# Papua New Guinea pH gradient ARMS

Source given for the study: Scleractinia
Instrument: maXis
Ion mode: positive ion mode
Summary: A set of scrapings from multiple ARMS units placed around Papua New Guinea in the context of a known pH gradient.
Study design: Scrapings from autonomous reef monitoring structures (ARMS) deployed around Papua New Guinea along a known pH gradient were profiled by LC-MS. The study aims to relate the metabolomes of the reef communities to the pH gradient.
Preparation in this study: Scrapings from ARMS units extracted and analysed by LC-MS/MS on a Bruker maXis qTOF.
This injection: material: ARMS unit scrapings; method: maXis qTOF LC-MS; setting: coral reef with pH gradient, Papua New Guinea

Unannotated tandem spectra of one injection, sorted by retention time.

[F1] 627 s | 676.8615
158.964:23 200.950:46 226.953:39 265.963:41 294.953:17 333.937:18 336.931:90 362.927:30 375.924:17 382.116:17 401.940:21 404.915:40 471.952:16 472.901:100 540.876:16 542.908:20 544.338:58 673.361:17

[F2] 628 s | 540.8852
129.987:15 130.994:13 158.961:8 197.975:11 200.951:100 221.974:15 226.949:18 239.955:8 242.924:8 242.955:8 243.936:8 252.901:8 265.946:8 279.187:9 293.072:10 492.566:10 494.799:10 538.520:9

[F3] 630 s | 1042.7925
123.940:19 158.963:14 226.950:100 238.992:14 288.877:14 294.939:14 362.930:33 397.071:14 420.888:15 430.904:19 498.902:62 566.897:32 634.883:41 635.968:13 670.346:15 702.862:77 770.851:16 838.838:27

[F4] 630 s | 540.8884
129.983:16 158.963:46 197.982:8 200.950:100 216.913:9 226.948:23 239.928:12 243.937:8 251.129:12 265.960:14 266.980:13 267.963:9 343.218:9 466.294:16 475.327:8 497.337:10 538.453:9 539.331:9

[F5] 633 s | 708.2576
158.965:18 226.953:21 227.964:13 235.178:14 336.929:17 362.925:12 375.946:14 381.298:12 430.907:12 431.919:14 437.330:28 439.138:12 494.580:14 667.243:100 668.249:58 669.239:53 670.238:26 704.453:16

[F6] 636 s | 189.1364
106.060:16 134.095:100 135.091:10 145.086:7 146.092:11 147.090:10 148.108:10 149.118:37 150.121:20 158.097:5 160.017:4 160.101:12 173.098:9 174.125:13 175.146:17

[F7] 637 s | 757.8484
158.964:27 226.949:100 227.953:17 267.961:17 330.983:19 352.893:21 362.927:28 401.934:16 420.885:30 430.907:31 472.900:18 488.883:17 495.570:20 550.809:18 608.861:26 623.919:20 755.466:18 755.616:26

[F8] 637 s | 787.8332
106.951:15 158.965:28 226.950:100 243.941:15 244.950:16 265.962:25 311.927:30 347.180:16 362.923:28 378.914:37 401.938:15 447.901:18 469.926:15 479.138:18 515.902:15 541.975:21 584.865:15 674.853:15

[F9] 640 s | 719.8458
129.990:11 158.962:35 200.950:19 216.937:11 226.951:100 243.944:29 310.936:14 352.902:12 362.927:14 413.887:11 430.920:14 431.922:14 467.550:11 494.566:17 540.892:16 548.849:11 560.925:12 617.409:11

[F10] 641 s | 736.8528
158.964:18 226.951:100 242.923:17 243.942:23 259.923:18 294.939:18 354.928:20 362.928:42 364.945:17 378.916:29 430.917:59 431.915:28 432.904:17 464.934:17 469.925:31 494.548:22 498.910:20 670.843:21

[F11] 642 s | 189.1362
100.961:17 121.965:15 130.963:10 134.097:100 136.110:18 148.117:12 149.118:51 150.122:17 159.100:10 160.117:12 173.121:13 174.117:9 176.093:17 189.134:12

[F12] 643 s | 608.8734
90.978:18 158.962:17 200.952:49 226.952:38 228.953:18 265.962:28 270.969:15 336.926:100 355.718:19 362.920:23 401.954:20 404.915:63 447.896:30 485.237:16 498.910:15 515.893:20 559.520:17 566.886:18

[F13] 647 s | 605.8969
129.988:20 158.960:13 173.078:10 197.974:17 200.951:100 221.968:10 226.950:58 264.923:11 265.964:40 266.962:13 268.937:10 294.942:13 299.196:10 307.159:13 334.962:11 336.919:15 362.922:12 367.178:10

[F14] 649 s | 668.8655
90.976:16 150.975:14 158.961:42 218.919:16 226.950:100 227.956:19 259.921:14 297.136:14 362.926:45 396.872:14 430.917:70 430.961:15 431.921:25 505.187:16 566.892:38 626.833:15 634.871:25 665.381:15

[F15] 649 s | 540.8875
123.041:12 129.987:9 131.994:9 149.045:11 158.965:18 167.057:10 197.971:19 200.950:100 203.108:12 220.110:8 226.952:56 230.929:9 253.262:9 254.285:11 255.204:9 265.954:15 268.928:9 492.571:12

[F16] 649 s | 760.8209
200.948:21 217.083:17 217.919:17 226.950:100 265.950:18 265.972:17 294.936:32 336.922:27 350.926:17 362.924:37 420.884:40 422.873:19 425.123:17 430.915:26 472.910:21 474.919:20 494.559:33 495.559:17

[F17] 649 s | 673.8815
123.042:15 125.019:18 129.996:18 130.985:16 174.931:16 200.951:96 216.924:16 226.950:100 265.963:35 266.927:16 294.960:26 336.925:21 362.935:22 400.015:15 401.932:14 402.950:15 466.202:16 573.178:14

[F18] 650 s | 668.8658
90.984:11 226.951:100 226.984:13 227.956:15 294.930:15 311.152:9 334.244:12 362.924:31 365.214:9 402.247:10 430.919:21 431.917:10 437.203:10 437.236:9 498.893:9 498.944:10 566.896:25 634.872:20

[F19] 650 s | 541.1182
129.990:10 132.986:11 158.961:9 162.051:9 175.032:9 197.970:11 200.953:100 201.012:11 226.951:28 237.116:13 265.949:10 268.948:10 311.008:9 332.170:10 404.922:8 407.236:9 538.360:9 541.122:83

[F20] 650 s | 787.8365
158.964:19 174.929:21 226.951:100 227.957:20 242.923:26 243.933:18 294.934:16 311.254:21 362.928:34 378.909:21 379.911:20 414.271:17 430.921:35 466.225:17 498.953:18 600.840:16 639.649:17 663.110:16

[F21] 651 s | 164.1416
53.946:5 107.075:10 115.059:7 119.070:11 120.080:22 121.091:11 122.093:9 123.971:8 132.081:7 134.097:71 135.104:100 137.112:10 146.093:11 147.100:9 148.112:33 149.117:37 151.196:6 164.144:12

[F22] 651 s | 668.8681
158.961:35 226.951:100 242.924:9 265.969:8 311.950:7 327.907:7 354.020:7 362.927:15 363.937:10 430.910:18 431.909:7 465.044:8 465.207:8 498.904:11 502.891:8 556.863:7 566.886:9 634.882:11

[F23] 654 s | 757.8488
158.965:27 226.951:100 265.962:19 350.952:16 352.899:25 362.929:24 401.943:22 420.882:35 430.911:23 447.899:16 472.917:16 494.567:19 540.896:23 556.860:21 566.888:18 608.885:15 624.846:19 755.470:26

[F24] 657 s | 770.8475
158.963:10 226.950:100 294.939:20 362.926:43 363.935:10 364.930:5 407.194:4 430.911:37 437.871:4 498.902:9 634.882:5

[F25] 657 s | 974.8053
129.991:15 158.963:36 226.950:72 227.953:23 294.937:21 362.926:86 430.911:100 494.135:14 498.899:74 504.224:13 566.888:52 567.887:13 634.875:51 635.891:15 702.858:42 770.823:13 770.862:22 906.844:18

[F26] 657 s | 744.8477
200.956:20 226.948:100 242.936:20 273.825:27 294.947:33 336.920:45 362.921:37 401.931:29 404.916:73 406.939:20 430.910:22 469.934:21 472.900:38 498.891:26 537.931:23 540.886:27 608.861:25 610.987:19

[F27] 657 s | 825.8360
140.952:21 158.968:17 200.943:17 226.948:100 265.955:20 303.178:19 362.925:48 420.886:30 430.910:28 447.902:21 512.926:20 566.896:35 569.860:21 605.897:19 615.561:20 624.863:29 693.875:19 770.847:23

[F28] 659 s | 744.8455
200.952:37 226.950:100 333.945:17 336.926:62 362.927:29 401.936:42 404.915:36 430.904:28 469.928:38 472.903:40 473.779:21 498.913:17 537.917:23 540.903:30 560.861:18 576.924:19 583.888:21 605.899:20

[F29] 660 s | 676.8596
158.966:27 200.952:31 204.997:18 226.953:51 227.966:18 228.956:22 242.920:28 333.972:20 336.928:100 362.921:19 378.907:19 401.939:26 404.913:63 406.956:31 422.981:18 430.936:30 472.912:29 582.901:24

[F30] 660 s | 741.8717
158.961:53 200.951:31 226.951:100 242.922:21 265.964:42 294.939:30 334.958:19 336.930:73 381.297:18 401.935:45 402.919:19 404.919:62 430.915:22 462.918:18 488.883:26 566.879:18 583.898:19 718.777:21

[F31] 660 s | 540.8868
129.988:27 158.962:39 200.951:100 200.979:15 201.035:18 220.900:16 226.953:80 254.299:19 265.959:23 266.129:20 310.918:15 310.946:23 311.936:16 334.685:17 336.930:18 348.133:15 352.962:18 370.168:20

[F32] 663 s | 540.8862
106.953:20 197.978:25 200.951:100 226.948:50 227.949:29 243.938:16 264.144:17 265.959:95 268.157:18 270.979:16 273.048:18 307.119:16 336.929:33 351.178:19 402.952:16 431.923:18 472.893:17 538.394:17

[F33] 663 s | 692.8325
200.954:49 216.919:25 218.923:21 226.949:100 227.943:17 284.908:15 285.913:16 294.938:32 336.927:40 337.039:24 354.055:20 362.923:46 405.933:15 430.909:24 478.836:18 556.883:17 570.852:15 572.503:16

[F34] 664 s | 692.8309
200.954:36 216.924:47 218.918:31 226.950:100 227.956:18 265.960:39 285.143:18 294.938:17 352.096:17 352.897:38 353.916:22 362.917:33 379.920:20 393.311:17 404.922:32 420.879:46 434.883:17 502.885:21

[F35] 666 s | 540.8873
129.988:20 158.964:25 174.950:14 197.967:20 200.950:100 201.962:16 226.950:29 229.013:16 230.936:17 265.959:15 266.958:18 289.179:14 292.107:14 307.942:13 365.165:19 492.352:15 494.328:16 504.316:16

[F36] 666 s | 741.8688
158.961:23 200.948:56 226.950:80 242.925:26 265.960:100 336.925:42 362.923:34 401.936:27 404.912:26 430.926:30 446.895:21 469.922:28 472.895:26 495.568:20 498.905:21 511.921:24 570.866:24 574.863:21

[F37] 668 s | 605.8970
129.962:17 158.936:32 160.931:16 197.944:25 200.918:100 226.870:16 226.915:86 239.917:15 244.871:12 265.920:52 336.874:18 443.852:13 458.110:13 510.256:13 603.319:18 603.377:12 603.421:13 604.365:14

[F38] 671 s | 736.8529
158.919:35 216.871:14 226.891:100 228.901:13 270.914:14 362.832:64 364.118:13 367.964:12 430.801:69 436.764:12 447.795:14 498.774:22 500.784:11 533.318:12 566.741:44 634.709:16 702.680:22 733.347:14

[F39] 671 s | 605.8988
129.953:50 158.918:48 197.928:17 200.899:100 201.901:21 221.914:21 226.892:40 243.876:16 265.890:52 266.890:19 266.923:17 294.866:15 298.822:18 336.837:37 363.117:15 504.214:18 538.662:15 541.224:15

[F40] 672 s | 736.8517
158.933:12 226.905:100 227.049:7 268.889:7 294.880:10 362.850:29 430.829:27 469.827:10 471.878:10 480.245:8 494.137:8 498.797:8 556.739:7 566.785:12 566.792:18 599.240:7 634.744:14 702.726:16

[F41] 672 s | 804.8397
158.936:15 226.904:100 262.980:16 294.878:23 362.852:56 404.837:12 430.821:27 463.786:16 498.795:39 515.798:15 540.783:13 566.777:40 567.781:22 702.716:27 703.740:23 704.714:14 770.687:15 771.703:14

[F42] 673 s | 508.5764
129.961:79 132.963:63 158.927:68 162.028:79 174.086:84 200.903:57 242.233:65 242.875:62 245.889:78 270.883:79 282.020:69 303.020:100 371.099:68 420.193:68 441.016:74 501.392:56 505.214:54 506.444:57

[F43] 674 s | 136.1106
91.050:5 94.052:5 94.056:5 95.052:4 96.068:5 104.040:5 105.041:5 106.049:47 107.070:5 117.037:5 117.055:4 119.062:5 120.063:58 121.071:100 122.073:4 134.078:13

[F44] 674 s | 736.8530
158.939:41 226.917:100 258.916:15 284.868:13 294.898:15 328.861:13 333.892:13 362.874:66 363.885:19 394.171:16 430.846:77 432.868:13 465.095:14 498.836:35 499.845:13 566.812:16 692.746:14 703.781:14

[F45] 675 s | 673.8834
158.950:34 197.953:17 200.934:75 219.083:18 226.932:53 227.944:18 265.940:100 268.931:14 294.913:15 313.277:16 336.903:25 362.889:25 404.887:35 430.901:15 488.825:14 504.020:19 506.884:16 611.477:15

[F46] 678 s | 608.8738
132.990:7 158.964:18 200.837:7 200.951:100 202.958:7 226.951:31 227.959:7 243.941:7 244.913:6 265.960:13 266.966:7 268.927:8 268.953:6 270.979:8 336.919:11 339.162:8 446.821:6 472.908:7

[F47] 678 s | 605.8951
129.984:15 158.961:27 197.976:25 198.988:14 200.951:95 221.074:15 226.949:100 228.961:14 239.136:18 265.964:57 266.316:14 312.899:17 335.052:18 336.923:13 379.913:15 422.902:22 515.405:16 602.552:21

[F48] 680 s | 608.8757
129.988:18 130.985:16 157.995:16 158.963:23 159.032:12 200.951:100 201.944:18 226.951:37 243.942:13 265.874:15 266.969:13 269.946:16 270.977:15 294.938:14 336.925:17 425.147:13 447.908:16 541.457:14

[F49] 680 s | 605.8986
90.978:16 129.986:34 158.963:30 197.977:27 200.951:100 216.921:17 226.950:72 265.958:66 266.966:18 268.940:17 294.942:17 313.219:17 336.927:30 337.065:19 337.928:17 434.891:22 538.284:23 604.375:18

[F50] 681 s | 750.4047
226.951:27 242.920:9 243.939:9 323.925:8 336.930:7 353.902:9 411.155:8 430.907:9 559.903:8 583.860:9 622.409:9 709.384:100 710.379:63 711.381:49 712.397:8 716.021:7 747.855:8 748.488:8

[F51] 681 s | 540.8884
90.980:18 129.987:15 135.000:16 158.965:16 200.950:100 209.076:15 223.977:17 226.952:52 246.119:15 254.285:20 265.965:45 268.953:15 282.060:17 296.328:21 408.279:19 423.867:17 431.241:16 446.812:16

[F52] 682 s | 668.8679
217.076:10 226.950:100 227.202:9 228.951:12 294.937:15 295.964:11 315.144:16 336.919:12 362.922:57 363.936:12 403.303:12 430.911:47 431.915:10 498.890:23 566.893:25 568.895:10 624.838:10 634.874:18

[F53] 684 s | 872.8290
158.963:36 226.949:100 228.951:20 362.932:67 405.909:19 430.913:81 498.893:27 566.889:43 568.899:20 598.857:21 599.027:17 601.133:16 605.890:17 634.847:24 634.942:19 637.975:16 702.859:22 770.855:24

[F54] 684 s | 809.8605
150.124:27 158.969:21 226.950:100 265.966:71 294.935:17 336.924:50 352.910:17 362.917:59 369.196:17 404.920:33 430.914:48 437.187:18 469.915:43 472.905:31 481.038:19 566.887:18 573.885:17 806.698:20

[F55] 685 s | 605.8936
90.994:15 129.985:19 184.032:14 197.970:24 200.949:100 221.970:15 226.950:57 235.126:15 243.947:15 265.962:32 268.952:13 277.137:12 280.167:12 282.306:11 293.207:12 362.925:12 548.265:11 588.465:12

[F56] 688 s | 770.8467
158.964:12 226.951:100 227.949:5 294.935:15 362.925:55 430.913:28 431.919:6 498.901:7 566.896:4 634.871:8 702.871:4

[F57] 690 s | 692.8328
158.967:27 200.919:16 200.949:42 216.920:78 226.952:100 227.957:17 230.926:17 265.955:21 294.934:26 319.187:17 336.920:42 353.910:24 362.923:27 456.886:19 472.924:25 507.570:19 540.895:20 544.858:17

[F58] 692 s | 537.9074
106.953:18 129.984:25 158.964:30 197.972:30 200.950:100 226.946:31 230.934:17 254.275:14 265.962:48 266.973:12 301.212:14 325.179:17 337.116:13 375.941:21 407.106:13 421.898:15 423.031:16 467.306:13

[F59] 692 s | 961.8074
226.950:100 229.955:15 265.971:19 280.978:21 305.973:16 362.929:19 430.906:35 498.907:24 634.873:14 690.745:15 692.828:18 744.833:22 760.827:15 761.871:16 826.713:16 841.860:19 906.882:20 958.687:15

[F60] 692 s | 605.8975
107.966:13 129.984:27 132.988:14 158.965:41 197.979:13 200.949:100 201.952:13 202.949:14 205.922:14 216.915:20 226.950:38 228.948:13 265.963:46 294.931:13 301.205:19 336.920:22 378.916:12 404.909:20

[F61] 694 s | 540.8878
129.986:51 130.987:16 132.967:15 158.963:21 197.973:26 200.953:100 216.924:13 226.948:22 227.968:17 242.922:14 250.132:15 265.971:22 269.080:15 270.974:13 277.171:16 282.334:15 463.840:15 538.293:14

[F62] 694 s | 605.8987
172.120:17 174.949:17 200.952:100 226.950:89 242.941:22 243.942:17 248.153:19 260.107:22 265.961:73 267.105:16 336.927:17 363.167:18 369.197:18 373.239:19 376.931:16 378.908:20 404.916:16 603.474:17

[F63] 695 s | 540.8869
129.987:14 135.006:25 137.055:13 158.962:49 181.085:15 197.973:26 200.951:100 204.056:12 223.132:19 226.950:71 228.957:16 234.919:13 254.278:14 265.963:15 267.060:19 271.164:15 368.391:16 538.593:15

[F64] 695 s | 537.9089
129.988:52 158.962:57 173.075:17 197.974:16 198.955:17 199.001:14 200.949:100 215.081:17 227.025:14 227.954:14 265.012:18 265.044:14 265.961:34 278.179:15 336.929:19 340.901:18 368.899:15 493.555:17

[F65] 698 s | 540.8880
129.985:15 158.962:22 200.951:100 201.946:11 226.949:20 243.942:13 254.279:9 263.129:11 265.956:18 267.961:9 328.313:9 336.922:10 354.190:12 362.926:10 366.194:9 425.113:14 492.561:9 538.251:10

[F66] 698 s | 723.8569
129.993:23 158.960:22 197.984:20 226.950:100 243.935:22 336.937:23 362.925:25 430.912:41 430.943:21 470.929:29 502.866:24 502.951:22 537.906:23 608.875:24 634.876:27 676.860:28 682.807:22 695.849:21

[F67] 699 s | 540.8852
135.002:20 158.963:25 175.948:15 197.975:28 200.950:100 201.943:15 217.111:15 218.918:13 226.949:23 254.282:13 265.957:17 337.916:13 362.922:18 363.893:17 378.920:14 380.867:15 505.337:16 539.277:14

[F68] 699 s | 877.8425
158.961:43 226.950:100 336.924:31 362.924:23 363.940:17 378.903:19 401.936:36 404.906:35 430.910:58 469.921:29 472.904:18 498.902:38 537.907:24 540.889:26 608.891:18 675.023:17 741.871:18 875.700:19

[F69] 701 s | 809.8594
150.131:12 158.964:34 200.951:20 226.950:100 265.964:24 295.954:12 336.929:18 362.923:20 401.939:21 404.902:19 430.911:26 468.834:12 469.924:23 471.808:12 472.901:26 473.889:12 582.883:12 609.895:13

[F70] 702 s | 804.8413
158.963:18 226.951:100 227.954:20 362.922:30 364.934:20 422.900:12 430.907:41 443.897:12 498.907:28 566.881:25 572.918:16 599.842:11 634.877:16 636.880:12 702.986:13 770.854:22 801.682:28 801.727:12

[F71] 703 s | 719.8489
158.964:18 200.952:26 226.950:100 243.939:29 311.929:20 362.927:44 378.897:32 394.877:18 401.946:25 402.932:18 430.921:26 451.130:17 496.327:20 540.882:20 557.057:19 557.898:21 586.402:19 608.885:22

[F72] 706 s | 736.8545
158.963:38 159.959:16 226.949:100 294.931:16 296.931:15 362.919:35 430.912:57 463.206:18 463.881:14 498.903:66 530.871:13 566.898:45 567.894:15 634.876:35 651.900:14 669.667:14 673.328:18 702.867:37

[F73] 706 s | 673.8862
90.979:18 129.989:18 158.966:45 200.949:96 216.918:15 226.950:100 227.962:16 242.929:25 243.939:17 265.961:84 265.999:21 294.942:15 333.949:17 336.924:42 362.926:22 446.908:21 454.166:23 498.897:16

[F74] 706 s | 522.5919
90.974:12 132.987:11 158.962:20 181.019:9 200.945:20 218.918:12 233.156:11 249.956:17 254.272:12 270.323:10 298.923:15 366.891:10 403.284:12 406.162:10 436.506:10 479.290:11 519.378:11 522.595:100
